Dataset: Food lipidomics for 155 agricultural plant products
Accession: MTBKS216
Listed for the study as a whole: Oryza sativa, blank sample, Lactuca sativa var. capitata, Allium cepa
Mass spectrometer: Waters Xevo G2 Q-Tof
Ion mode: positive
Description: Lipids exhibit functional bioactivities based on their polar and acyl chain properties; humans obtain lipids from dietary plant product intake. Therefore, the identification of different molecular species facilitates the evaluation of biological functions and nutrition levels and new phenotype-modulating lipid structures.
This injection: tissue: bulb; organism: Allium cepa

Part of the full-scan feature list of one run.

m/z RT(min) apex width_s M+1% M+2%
708.591 5.52 3.2e2 3 - -
822.592 5.53 1.1e3 4 - -
1032.753 5.53 9.2e2 4 - -
1033.777 5.53 4.9e2 6 - -
856.683 5.53 4.6e2 3 - -
643.524 5.54 6.1e2 6 - -
341.300 5.54 3.5e2 5 - -
828.625 5.55 7.6e2 3 - -
639.591 5.56 8.6e2 2 - -
873.625 5.56 5.4e2 3 - -
693.437 5.56 3.0e2 4 - -
991.756 5.56 3.9e2 2 - -
604.537 5.56 3.3e2 2 - -
873.670 5.57 5.5e2 2 - -
603.529 5.57 4.4e2 8 - -
710.478 5.57 3.6e2 2 - -
575.508 5.57 3.7e2 3 - -
279.162 5.57 3.4e2 4 - -
688.497 5.58 9.2e2 5 - -
129.100 5.58 4.4e2 2 - -
427.382 5.58 3.3e2 3 - -
665.590 5.58 8.3e2 5 - -
1003.764 5.58 3.6e2 2 - -
188.958 5.59 1.0e3 24 - -
167.035 5.59 6.1e2 4 - -
879.666 5.59 4.2e2 1 - -
716.531 5.59 3.1e2 3 - -
874.642 5.59 2.8e2 2 - -
990.726 5.59 2.8e2 2 - -
698.677 5.59 7.5e2 2 - -
790.655 5.59 5.4e2 3 - -
917.535 5.60 6.1e2 1 - -
786.575 5.60 6.0e2 1 - -
207.160 5.60 4.3e2 6 - -
878.674 5.60 3.9e2 2 - -
1021.778 5.60 3.9e2 2 - -
1002.768 5.60 3.7e2 3 - -
170.129 5.61 9.2e2 4 - -
698.664 5.61 4.0e2 2 - -
756.554 5.61 3.0e2 1 - -
833.639 5.61 9.1e2 3 - -
690.510 5.61 5.8e2 1 - -
712.486 5.61 3.8e2 6 - -
662.604 5.61 3.3e2 2 - -
711.485 5.61 3.0e2 2 - -
705.599 5.61 2.9e2 4 - -
760.580 5.62 9.9e2 2 - -
670.631 5.62 4.8e2 1 - -
241.207 5.62 3.8e2 2 - -
845.593 5.62 3.2e2 1 - -
943.544 5.62 2.9e2 3 - -
149.020 5.62 7.0e2 2 - -
595.595 5.62 4.1e2 2 - -
915.538 5.62 4.0e2 1 - -
859.673 5.62 3.7e2 2 - -
690.498 5.62 4.1e2 3 - -
171.143 5.62 3.5e2 2 - -
844.683 5.63 5.8e2 2 - -
845.617 5.63 4.1e2 2 - -
869.697 5.63 2.8e2 1 - -
833.625 5.63 1.0e3 4 56 -
689.475 5.63 6.5e2 1 - -
918.531 5.63 4.5e2 1 - -
980.784 5.63 3.7e2 2 - -
427.372 5.63 2.8e2 1 - -
741.678 5.63 2.8e2 2 - -
860.655 5.64 6.1e2 3 - -
338.344 5.64 5.3e2 1 - -
780.548 5.64 4.0e2 4 - -
857.686 5.64 3.9e2 3 - -
241.196 5.64 3.7e2 4 - -
369.355 5.64 3.4e2 3 - -
880.650 5.64 3.4e2 2 - -
830.672 5.64 9.5e2 6 - -
878.663 5.64 5.3e2 3 - -
664.605 5.64 4.3e2 2 - -
1002.746 5.64 4.0e2 2 - -
762.570 5.65 9.2e2 4 68 -
279.158 5.65 6.3e2 3 - -
118.087 5.65 4.4e2 4 - -
928.740 5.65 4.1e2 2 - -
817.641 5.65 3.4e2 2 - -
916.574 5.65 2.8e2 4 - -
784.579 5.65 1.0e3 3 - -
800.644 5.65 7.0e2 2 - -
392.289 5.65 5.1e2 2 - -
689.495 5.65 4.0e2 10 - -
875.624 5.65 3.1e2 1 - -
671.478 5.65 2.9e2 2 - -
720.592 5.65 2.8e2 2 - -
1003.750 5.65 4.0e2 2 - -
190.957 5.66 8.9e2 4 - -
740.673 5.66 3.5e2 1 - -
726.614 5.66 4.4e2 1 - -
716.522 5.66 4.0e2 3 - -
427.361 5.66 3.4e2 2 - -
920.553 5.66 3.3e2 2 - -
981.758 5.67 4.1e2 2 - -
997.779 5.67 3.1e2 1 - -
129.103 5.67 3.0e2 4 - -
869.690 5.67 2.8e2 1 - -
856.692 5.67 8.4e2 6 - -
710.669 5.67 7.1e2 2 67 -
575.509 5.67 6.0e2 3 - -
915.558 5.67 3.5e2 5 - -
693.445 5.67 3.5e2 1 - -
716.510 5.67 3.4e2 3 - -
740.693 5.68 5.2e2 2 65 -
761.586 5.68 4.6e2 2 - -
704.629 5.68 4.2e2 2 - -
1002.735 5.68 5.3e2 1 - -
845.610 5.68 5.3e2 2 73 -
1001.723 5.68 4.7e2 2 - -
874.645 5.68 3.4e2 4 - -
167.037 5.68 3.0e2 1 - -
786.583 5.68 2.9e2 2 - -
844.590 5.69 7.5e2 3 - -
575.503 5.69 6.3e2 4 - -
199.166 5.69 4.2e2 2 - -
709.616 5.69 3.4e2 4 - -
857.711 5.69 2.8e2 2 - -
684.646 5.69 6.0e2 2 - -
846.628 5.69 5.7e2 8 49 -
1002.766 5.69 4.3e2 3 69 -
868.695 5.69 3.9e2 8 - -
724.619 5.69 3.8e2 2 - -
894.638 5.69 3.5e2 2 - -
690.515 5.69 4.3e2 3 - -
816.664 5.70 9.2e2 3 - -
392.278 5.70 7.2e2 3 - -
190.962 5.70 5.5e2 2 - -
576.502 5.70 4.1e2 3 - -
873.645 5.70 1.0e3 2 - -
785.573 5.70 3.7e2 1 - -
894.620 5.70 3.0e2 5 - -
858.611 5.71 8.0e2 2 - -
1064.828 5.71 3.0e2 2 - -
816.629 5.72 7.7e2 2 - -
207.156 5.72 6.8e2 1 - -
821.621 5.72 3.6e2 2 - -
190.958 5.72 8.9e2 2 - -
241.204 5.72 6.5e2 2 - -
1007.792 5.72 5.9e2 6 - -
1112.675 5.72 5.1e2 4 - -
785.603 5.72 4.5e2 4 - -
199.170 5.72 3.6e2 5 - -
894.695 5.72 3.5e2 3 - -
1035.812 5.72 3.5e2 3 - -
826.628 5.72 3.3e2 2 - -
868.674 5.72 3.3e2 2 - -
966.742 5.73 6.6e2 1 51 -
1036.834 5.73 5.5e2 2 - -
666.571 5.73 4.4e2 4 - -
786.604 5.73 4.4e2 4 - -
710.658 5.73 4.2e2 3 - -
997.790 5.73 3.8e2 5 - -
716.508 5.73 3.2e2 2 - -
836.606 5.73 6.6e2 2 - -
859.625 5.73 5.8e2 3 - -
1009.788 5.73 3.9e2 3 - -
1042.698 5.73 3.4e2 3 - -
690.485 5.74 6.2e2 3 - -
1051.785 5.74 4.1e2 3 - -
1111.648 5.74 3.9e2 3 - -
1001.755 5.74 3.8e2 3 - -
1110.660 5.74 3.7e2 3 - -
149.931 5.75 1.0e3 10 - -
1062.837 5.75 7.9e2 3 - -
167.034 5.75 4.1e2 7 - -
800.624 5.75 3.3e2 3 - -
784.586 5.76 9.7e2 7 - -
845.608 5.76 4.5e2 5 - -
1095.837 5.76 3.8e2 2 - -
760.566 5.76 9.1e2 2 - -
1063.812 5.76 5.9e2 6 - -
1007.758 5.76 4.9e2 5 - -
983.782 5.76 4.9e2 4 - -
601.512 5.76 4.9e2 4 - -
868.658 5.76 4.7e2 2 44 -
652.585 5.76 4.0e2 2 - -
853.439 5.76 3.8e2 4 - -
837.634 5.76 3.5e2 2 - -
828.632 5.76 2.9e2 3 - -
847.615 5.77 9.8e2 2 - -
690.509 5.77 6.1e2 4 60 -
851.442 5.77 5.6e2 2 - -
888.572 5.77 5.0e2 2 - -
1024.803 5.77 4.9e2 3 - -
966.759 5.77 7.8e2 5 76 -
712.478 5.78 3.4e2 2 - -
968.743 5.78 2.9e2 2 - -
847.631 5.78 8.6e2 3 - -
1028.769 5.78 6.1e2 5 - -
129.100 5.78 4.2e2 3 - -
763.544 5.78 4.1e2 2 - -
693.464 5.78 2.8e2 4 - -
837.612 5.79 3.7e2 5 - -
845.663 5.79 3.3e2 1 - -
829.648 5.79 2.9e2 4 - -
1064.831 5.79 3.1e2 2 - -
1007.771 5.79 2.8e2 3 - -
858.634 5.80 9.8e2 4 - -
836.622 5.80 6.8e2 4 - -
190.958 5.80 6.6e2 1 - -
848.654 5.80 3.2e2 3 - -
1048.800 5.80 3.5e2 3 - -
190.955 5.81 8.4e2 3 - -
683.590 5.81 4.6e2 4 - -
547.478 5.81 3.8e2 3 - -
561.489 5.81 3.0e2 4 - -
392.282 5.81 4.8e2 3 - -
680.440 5.81 4.4e2 3 - -
781.568 5.81 3.3e2 2 - -
689.484 5.81 7.4e2 2 59 -
859.629 5.81 6.1e2 3 - -
844.582 5.81 4.9e2 2 - -
171.148 5.81 4.4e2 3 - -
199.168 5.81 4.0e2 3 - -
873.659 5.82 9.8e2 3 - -
679.426 5.82 8.5e2 5 - -
780.561 5.83 4.7e2 3 - -
1028.802 5.83 3.9e2 2 - -
809.626 5.83 9.5e2 3 - -
859.696 5.83 7.7e2 2 - -
710.475 5.83 4.6e2 3 - -
892.689 5.83 4.3e2 2 - -
279.155 5.83 3.9e2 4 - -
712.696 5.83 3.9e2 2 - -
979.748 5.83 2.8e2 2 - -
679.457 5.83 2.8e2 3 - -
560.481 5.84 7.0e2 2 - -
954.752 5.84 7.0e2 2 - -
118.086 5.84 6.4e2 1 - -
1010.788 5.84 3.0e2 3 - -
832.698 5.84 3.5e2 4 - -
825.603 5.84 2.9e2 3 73 -
369.350 5.85 6.5e2 6 - -
190.961 5.85 5.3e2 5 - -
690.513 5.85 4.7e2 2 - -
713.494 5.85 4.2e2 4 - -
149.932 5.85 8.9e2 3 - -
392.289 5.85 5.7e2 6 - -
712.482 5.85 5.7e2 2 - -
810.635 5.85 5.1e2 2 - -
167.037 5.85 4.1e2 9 - -
401.292 5.85 4.0e2 1 - -
993.765 5.85 3.8e2 8 - -
579.525 5.85 3.6e2 2 - -
860.638 5.85 3.4e2 14 - -
614.566 5.85 3.2e2 3 - -
954.760 5.86 8.0e2 3 - -
835.644 5.86 4.6e2 5 - -
846.622 5.86 3.4e2 2 - -
199.173 5.86 2.8e2 4 - -
802.628 5.86 7.9e2 4 - -
845.675 5.86 6.7e2 1 - -
992.762 5.86 4.9e2 3 - -
802.642 5.86 4.2e2 6 - -
689.496 5.86 3.9e2 4 - -
711.484 5.86 3.7e2 3 - -
809.638 5.87 6.0e2 2 - -
800.619 5.87 4.1e2 2 - -
874.637 5.87 4.0e2 5 - -
171.156 5.87 3.1e2 3 - -
758.221 5.87 7.4e2 5 77 77
529.468 5.87 6.6e2 5 - -
683.603 5.87 2.9e2 3 - -
844.596 5.88 6.7e2 12 - -
955.764 5.88 6.4e2 6 - -
784.581 5.89 6.9e2 5 - -
693.443 5.89 3.2e2 8 - -
688.622 5.90 6.8e2 9 36 -
954.744 5.90 6.3e2 5 - -
669.663 5.90 5.3e2 3 - -
171.143 5.90 5.0e2 6 - -
716.537 5.90 3.1e2 7 - -
971.787 5.90 2.8e2 6 - -
669.643 5.91 6.0e2 4 - -
710.489 5.91 4.0e2 9 - -
930.762 5.91 3.4e2 8 - -
868.680 5.91 3.2e2 13 - -
878.651 5.91 3.1e2 8 - -
575.503 5.93 1.0e3 13 - -
859.732 5.93 9.6e2 6 - -
690.512 5.93 5.0e2 11 - -
874.649 5.94 5.3e2 7 71 -
857.590 5.94 5.2e2 4 - -
870.722 5.94 4.1e2 8 - -
407.280 5.96 5.2e2 4 - -
912.741 5.96 4.5e2 6 - -
577.529 5.96 4.4e2 7 43 -
928.751 5.96 3.8e2 8 51 -
1002.785 5.98 9.8e2 11 - -
709.610 5.98 8.9e2 7 - -
188.960 5.98 7.6e2 10 - -
767.673 5.98 7.4e2 5 - -
576.503 5.98 6.4e2 10 - -
559.475 5.98 5.4e2 7 - -
338.343 6.00 5.6e2 11 - -
831.649 6.00 3.8e2 10 - -
167.034 6.02 8.6e2 7 - -
1065.864 6.02 5.1e2 7 - -
1026.811 6.02 4.6e2 7 - -
926.755 6.03 5.9e2 5 - -
1009.805 6.03 5.8e2 7 40 -
1044.744 6.03 5.4e2 5 - -
851.640 6.03 3.7e2 5 - -
708.611 6.03 3.2e2 7 - -
1038.789 6.03 2.8e2 9 - -
1009.777 6.05 7.5e2 5 - -
968.777 6.05 5.8e2 8 - -
760.590 6.05 5.7e2 10 - -
573.497 6.05 4.4e2 8 - -
786.593 6.05 2.8e2 10 - -
858.613 6.06 5.6e2 3 - -
427.370 6.06 3.1e2 9 - -
906.708 6.07 4.2e2 6 87 -
874.669 6.07 4.0e2 10 - -
695.462 6.07 3.0e2 14 - -
279.160 6.09 5.2e2 3 - -
801.752 6.09 5.1e2 3 - -
651.309 6.09 3.3e2 5 - -
167.030 6.09 3.2e2 4 - -
646.633 6.09 3.2e2 2 - -
872.550 6.10 9.1e2 9 - -
671.652 6.10 4.1e2 6 - -
690.648 6.11 6.9e2 6 - -
338.340 6.11 5.2e2 7 - -
981.751 6.11 4.5e2 6 - -
649.312 6.11 3.4e2 6 - -
1024.800 6.12 6.9e2 3 - -
760.582 6.12 6.4e2 5 - -
854.625 6.12 5.3e2 4 - -
859.612 6.12 3.4e2 8 - -
884.669 6.12 3.2e2 7 - -
690.501 6.13 5.1e2 8 - -
698.673 6.13 3.0e2 8 - -
650.320 6.13 2.8e2 9 - -
402.294 6.14 5.7e2 4 - -
910.731 6.14 5.2e2 5 - -
994.768 6.14 4.2e2 7 - -
171.150 6.14 3.1e2 4 - -
716.517 6.14 2.9e2 6 - -
1023.800 6.15 8.9e2 4 - -
1201.821 6.15 7.8e2 4 63 -
1032.802 6.15 7.1e2 6 - -
874.648 6.15 6.4e2 8 - -
873.571 6.15 5.1e2 6 - -
798.676 6.15 4.8e2 3 - -
973.782 6.15 4.3e2 5 - -
994.781 6.16 6.0e2 7 82 -
906.731 6.16 5.1e2 7 - -
888.714 6.16 2.8e2 4 - -
714.512 6.17 4.8e2 6 - -
860.629 6.17 4.8e2 6 - -
169.131 6.17 4.4e2 3 - -
844.582 6.17 4.0e2 4 - -
649.326 6.17 3.3e2 8 - -
853.632 6.18 9.7e2 6 - -
844.609 6.18 4.1e2 4 - -
874.734 6.18 2.8e2 5 - -
1007.806 6.19 5.5e2 2 - -
845.609 6.20 5.5e2 3 - -
167.034 6.20 5.0e2 6 - -
759.549 6.20 4.9e2 3 - -
832.582 6.20 3.8e2 2 - -
618.561 6.20 3.2e2 4 - -
207.164 6.21 6.0e2 3 - -
859.544 6.21 5.3e2 4 - -
190.953 6.21 4.9e2 6 - -
859.526 6.22 4.9e2 3 - -
279.158 6.22 4.8e2 3 - -
1040.853 6.22 3.2e2 2 - -
857.534 6.24 4.8e2 5 - -
693.440 6.24 3.1e2 4 - -
710.470 6.25 5.0e2 11 - -
577.522 6.25 1.0e3 3 - -
863.676 6.25 9.7e2 5 56 -
695.449 6.25 3.2e2 3 - -
785.567 6.25 3.1e2 3 - -
829.636 6.25 2.8e2 2 - -
732.593 6.26 4.2e2 2 - -
1222.912 6.26 3.9e2 2 - -
1014.828 6.26 3.6e2 5 - -
985.769 6.26 3.6e2 4 - -
1005.754 6.27 8.2e2 6 - -
1041.800 6.27 7.3e2 1 - -
689.492 6.27 4.6e2 5 - -
857.683 6.27 8.2e2 5 - -
573.487 6.27 5.0e2 2 - -
759.564 6.27 8.6e2 2 - -
873.646 6.27 8.5e2 2 - -
1040.834 6.27 7.8e2 4 - -
577.511 6.27 7.5e2 5 41 -
130.052 6.27 3.2e2 2 - -
873.583 6.28 4.3e2 4 - -
873.718 6.28 4.5e2 2 - -
858.623 6.29 4.7e2 2 55 -
704.640 6.29 4.3e2 5 - -
681.616 6.29 2.8e2 2 - -
